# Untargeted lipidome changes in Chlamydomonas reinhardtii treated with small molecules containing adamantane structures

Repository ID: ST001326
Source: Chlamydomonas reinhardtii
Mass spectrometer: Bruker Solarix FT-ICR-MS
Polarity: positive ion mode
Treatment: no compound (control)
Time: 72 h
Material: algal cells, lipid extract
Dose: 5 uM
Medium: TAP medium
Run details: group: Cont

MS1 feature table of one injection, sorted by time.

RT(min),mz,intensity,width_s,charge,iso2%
24.18,1811.829,2.9e6,7,-,-
24.18,1434.970,2.9e6,7,1,55
24.18,939.424,2.7e6,9,-,-
24.18,721.488,2.5e6,11,1,-
24.18,777.498,2.3e6,6,-,-
24.18,374.267,2.3e6,11,-,-
24.18,871.511,2.3e6,6,-,-
24.18,386.310,2.2e6,6,-,-
24.19,386.278,5.7e6,8,2,-
24.19,776.467,5.5e6,13,-,-
24.19,960.532,4.5e6,9,1,-
24.19,1682.070,4.4e6,10,-,-
24.19,961.637,3.7e6,8,-,-
24.19,374.241,3.3e6,13,2,-
24.19,1412.838,3.0e6,6,-,-
24.19,1763.760,2.6e6,3,1,73
24.19,1526.619,2.6e6,6,1,-
24.19,1597.806,2.3e6,5,1,-
24.19,1813.832,2.3e6,3,-,-
24.20,748.464,1.1e7,13,1,17
24.20,1932.226,5.4e6,19,-,-
24.20,939.523,3.8e6,9,1,-
24.20,1532.025,3.5e6,7,1,49
24.20,386.320,3.4e6,9,-,-
24.20,960.454,3.0e6,9,1,-
24.20,893.633,2.8e6,6,-,-
24.20,886.479,2.5e6,3,-,-
24.20,748.373,2.1e6,11,-,-
24.20,1655.027,2.0e6,7,1,109
24.22,917.462,6.6e6,13,1,22
24.22,960.633,6.4e6,7,-,-
24.22,1683.075,4.5e6,10,1,54
24.22,1762.989,2.4e6,5,-,-
24.22,755.518,2.3e6,5,-,-
24.22,1532.899,2.1e6,7,-,-
24.22,750.501,2.0e6,5,-,-
24.22,678.513,2.0e6,13,-,-
24.22,1439.924,1.9e6,17,1,-
24.23,1691.121,9.6e6,8,1,63
24.23,1763.997,6.5e6,9,1,84
